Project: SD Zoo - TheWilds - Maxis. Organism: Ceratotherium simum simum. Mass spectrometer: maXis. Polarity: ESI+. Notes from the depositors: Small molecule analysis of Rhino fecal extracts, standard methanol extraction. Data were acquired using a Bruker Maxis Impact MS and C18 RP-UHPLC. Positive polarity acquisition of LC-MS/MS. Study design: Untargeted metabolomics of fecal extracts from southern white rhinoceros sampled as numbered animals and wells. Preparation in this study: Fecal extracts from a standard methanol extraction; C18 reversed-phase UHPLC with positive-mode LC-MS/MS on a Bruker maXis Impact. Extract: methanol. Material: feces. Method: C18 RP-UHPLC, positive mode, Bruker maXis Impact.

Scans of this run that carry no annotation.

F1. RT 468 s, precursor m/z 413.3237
mz = [413.327,123.041,209.075,283.117,313.200,197.080,179.106,145.101,237.115]
int = [999,120,79,43,35,32,30,29,28]

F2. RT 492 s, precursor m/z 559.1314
mz = [559.129,197.078,271.115,177.087,237.110,181.080,239.127,123.041,311.144,195.101,309.168,211.092,223.096,295.154,209.077,137.058,269.137,557.294,235.129,385.188,267.117,238.117]
int = [999,84,67,65,61,57,57,56,56,48,44,41,41,41,39,39,39,38,38,37,36,36]

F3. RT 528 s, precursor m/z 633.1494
mz = [633.152,329.160,123.042,255.120,269.138,195.101,211.092,357.069,137.058,253.141,138.063,295.150,181.084,233.116,256.123,223.088,327.139,237.111,197.084,313.162,193.078,226.952]
int = [999,93,92,76,68,64,60,59,55,54,51,51,46,44,43,40,40,36,36,35,35,35]

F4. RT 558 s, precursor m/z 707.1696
mz = [707.168,237.110,255.123,123.041,311.146,295.156,329.155,137.056,339.137,223.092,181.081,183.060,386.190,369.187,269.138,299.092,371.106,251.127,351.197,705.354,177.056,179.105]
int = [999,59,56,53,51,48,38,34,31,30,28,28,27,27,26,25,24,24,23,22,22,22]

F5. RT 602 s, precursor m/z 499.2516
mz = [123.041,237.112,295.152,181.083,195.099,197.078,137.058,179.069,255.119,267.124,251.126,223.094,235.129,179.104,193.083,221.115,311.147,183.063,209.080,499.252,497.238,211.092]
int = [999,915,669,534,522,416,407,393,392,374,345,327,320,316,300,282,260,234,226,203,192,184]

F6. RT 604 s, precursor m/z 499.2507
mz = [123.041,237.110,181.083,295.153,223.094,179.068,195.098,255.120,137.056,309.166,251.127,497.262,235.132,177.089,193.085,197.080,209.080,499.252,253.141,253.100,369.190,221.119]
int = [999,768,708,475,456,441,388,364,357,344,276,265,261,242,227,217,197,188,174,168,166,163]

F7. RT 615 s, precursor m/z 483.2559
mz = [123.041,237.110,295.152,193.084,181.082,209.080,195.098,235.130,353.192,223.095,483.258,177.090,197.079,137.058,251.086,255.117,179.069,238.111,293.137,209.116,481.244,221.116]
int = [999,984,772,519,401,350,347,343,339,300,269,265,260,251,246,232,230,221,220,216,209,202]

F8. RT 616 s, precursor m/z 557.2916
mz = [123.042,237.109,181.084,197.080,195.101,295.152,223.095,137.057,251.123,255.118,311.148,557.293,293.174,221.118,367.206,253.141,309.167,179.067,267.121,211.094,239.123,226.948]
int = [999,996,871,487,473,468,460,379,361,319,315,307,230,224,206,204,199,194,188,183,175,171]

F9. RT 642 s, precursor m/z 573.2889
mz = [123.041,181.083,195.100,237.108,197.079,329.155,255.120,137.057,209.078,311.147,269.137,295.154,571.312,239.089,573.287,235.130,211.094,309.166,571.277,223.094,253.141,267.120]
int = [999,595,546,519,452,403,398,392,353,333,309,295,279,268,245,244,238,229,207,190,184,178]

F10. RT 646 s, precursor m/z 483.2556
mz = [237.109,123.041,195.100,295.150,179.067,181.083,223.093,209.081,251.124,137.057,235.130,481.277,481.243,483.258,277.142,353.197,193.083,197.077,279.155,293.136,253.105,239.123]
int = [999,726,450,392,390,361,274,262,256,252,247,237,235,227,225,218,201,177,171,168,157,156]

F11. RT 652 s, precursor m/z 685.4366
mz = [685.436,123.042,255.122,137.057,369.188,295.153,311.147,329.158,197.078,195.100,181.084,323.147,237.112,381.188,193.084,341.157,325.162,226.950,251.127,211.095,385.184,209.080]
int = [999,58,30,28,28,28,28,27,26,25,25,24,24,23,22,19,18,18,18,18,17,14]

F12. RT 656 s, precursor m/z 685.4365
mz = [685.437,123.042,311.148,181.083,255.121,226.951,295.150,329.157,237.111,223.093,253.106,137.058,209.080,323.148,197.078,385.180,381.186,683.365,383.198,683.431,367.168,369.190]
int = [999,20,14,14,13,12,12,12,11,11,10,10,10,10,9,9,9,9,8,8,7,7]

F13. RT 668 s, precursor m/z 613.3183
mz = [123.041,237.110,137.057,181.083,255.121,195.100,329.159,311.147,295.153,209.078,367.169,197.078,323.145,177.089,309.166,611.300,309.131,179.070,253.104,339.143,235.131,253.142]
int = [999,991,697,667,662,625,566,519,504,485,435,424,388,362,361,361,359,343,338,335,332,330]

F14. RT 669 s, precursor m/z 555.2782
mz = [237.111,123.041,181.084,295.149,137.057,209.079,197.079,195.098,251.124,223.095,235.129,311.143,309.168,255.121,211.094,553.297,253.107,267.120,555.274,293.132,179.066,193.084]
int = [999,931,801,743,625,595,530,528,452,439,412,397,375,367,337,326,312,312,306,303,302,299]

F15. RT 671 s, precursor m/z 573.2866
mz = [123.043,237.110,295.153,181.083,195.099,197.079,311.147,329.158,137.056,573.291,255.120,309.165,269.135,193.084,239.124,179.066,209.079,253.137,571.274,223.094,571.311,325.166]
int = [999,674,539,515,499,470,465,423,357,302,281,266,260,253,241,236,234,220,211,204,202,201]

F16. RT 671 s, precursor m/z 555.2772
mz = [123.042,181.083,237.109,195.099,251.126,197.079,295.152,235.130,137.056,311.144,309.165,226.952,223.094,255.123,253.107,253.143,179.068,553.292,177.091,216.924,209.079,367.212]
int = [999,675,643,565,464,437,435,423,386,353,334,330,310,310,296,272,257,257,243,233,231,226]

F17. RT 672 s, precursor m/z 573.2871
mz = [123.042,181.083,237.110,195.099,197.079,255.118,137.058,329.156,253.140,573.292,211.091,295.150,183.062,269.139,209.075,251.125,267.119,571.287,325.163,223.095,313.157,311.147]
int = [999,698,512,473,389,376,342,341,314,311,290,287,279,279,276,261,238,229,228,224,220,210]

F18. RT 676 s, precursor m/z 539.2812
mz = [282.280,299.305,123.041,283.283,195.099,181.084,237.111,295.153,281.296,351.181,251.126,537.265,179.068,539.285,193.083,221.113,197.080,209.077,307.148,353.196,309.169,223.093]
int = [999,267,221,213,187,162,161,161,154,125,97,93,93,88,86,84,82,80,78,78,78,71]

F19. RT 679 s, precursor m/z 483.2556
mz = [237.109,295.153,123.041,181.083,195.098,483.257,137.057,351.178,179.068,223.097,235.130,209.078,193.084,255.119,481.271,197.077,293.138,353.194,251.126,481.245,251.091,177.087]
int = [999,594,573,540,519,484,417,387,387,357,348,341,316,236,236,229,215,211,199,185,181,171]

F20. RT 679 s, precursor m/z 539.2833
mz = [282.281,181.083,237.109,123.041,295.151,195.099,223.094,539.281,281.296,537.255,177.088,283.282,235.130,267.121,179.068,299.303,409.221,137.058,193.084,255.120,209.080,353.192]
int = [999,427,367,354,305,253,245,211,193,167,166,163,150,149,136,134,133,133,128,128,123,118]

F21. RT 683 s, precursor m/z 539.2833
mz = [282.280,181.083,237.110,123.041,295.150,251.123,137.059,223.092,195.099,537.265,209.079,179.104,539.280,293.135,353.193,267.118,299.302,235.130,351.185,197.079,281.291,193.084]
int = [999,504,459,397,395,348,299,285,260,247,243,234,220,209,194,193,191,185,184,182,181,181]

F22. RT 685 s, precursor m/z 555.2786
mz = [123.041,237.109,181.084,295.152,195.099,137.058,193.085,179.068,311.147,158.963,553.294,209.078,255.119,555.281,251.126,197.079,235.132,90.977,177.087,223.094,163.071,121.063]
int = [999,978,965,859,795,672,581,556,540,526,490,463,449,404,373,353,350,295,292,274,271,268]

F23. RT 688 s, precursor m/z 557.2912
mz = [123.042,181.084,237.110,295.151,195.099,137.056,197.079,255.122,209.078,555.282,267.119,557.296,223.093,226.952,235.132,193.084,158.966,293.137,239.126,311.146,211.095,90.977]
int = [999,795,773,670,466,451,445,396,339,336,328,326,316,279,260,254,249,243,241,227,225,217]

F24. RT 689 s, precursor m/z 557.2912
mz = [123.042,181.085,237.110,295.150,197.077,195.099,255.121,158.963,223.095,179.068,137.058,251.128,311.149,226.951,235.130,239.125,209.079,239.089,207.100,179.105,297.130,90.977]
int = [999,741,523,448,420,417,403,362,337,336,309,296,291,277,260,245,218,210,208,198,195,194]

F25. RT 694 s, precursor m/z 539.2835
mz = [237.110,123.042,181.084,195.100,295.155,282.280,235.130,223.097,351.177,193.084,179.069,539.287,221.117,277.137,137.057,267.120,200.950,179.104,197.081,353.193,177.091,293.136]
int = [999,749,575,505,463,418,388,336,280,270,268,260,259,250,242,237,235,233,230,221,216,215]

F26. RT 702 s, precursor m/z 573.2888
mz = [123.041,181.083,137.058,237.111,255.121,295.151,197.078,329.157,223.094,195.101,209.080,311.147,179.067,573.291,221.115,193.083,211.092,251.125,293.137,571.310,239.126,269.137]
int = [999,937,525,500,479,466,439,411,374,363,323,290,280,252,249,243,238,236,235,230,225,210]

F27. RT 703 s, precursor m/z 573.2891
mz = [123.042,181.083,255.120,237.110,197.080,195.099,295.152,137.058,209.078,329.155,251.125,269.138,573.291,571.268,325.163,253.103,179.069,183.063,253.138,311.143,235.131,165.052]
int = [999,744,633,619,573,564,525,478,391,375,364,304,296,288,282,265,241,206,206,203,200,193]

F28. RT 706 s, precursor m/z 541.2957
mz = [123.042,181.084,295.152,237.109,195.099,251.124,137.057,209.077,353.194,255.120,539.282,409.220,193.086,271.114,183.062,223.094,541.294,211.094,293.174,277.141,311.147,163.073]
int = [999,713,509,478,478,447,429,425,308,285,272,271,255,249,247,242,223,220,220,213,213,208]

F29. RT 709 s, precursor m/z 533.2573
mz = [123.042,137.057,255.121,181.083,197.078,158.963,237.110,195.098,90.978,209.078,531.279,193.082,211.095,251.127,221.117,165.051,295.149,226.950,305.137,223.093,132.988,179.070]
int = [999,753,679,498,402,361,361,350,280,263,263,260,257,205,172,166,166,165,155,150,149,147]

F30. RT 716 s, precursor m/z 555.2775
mz = [123.042,181.084,237.108,295.150,195.099,311.146,251.126,209.078,179.068,197.078,235.131,553.299,255.120,137.057,367.209,177.086,193.083,309.162,221.115,555.278,553.263,223.095]
int = [999,763,761,543,529,508,392,337,333,330,314,300,298,291,281,277,272,266,247,239,234,231]
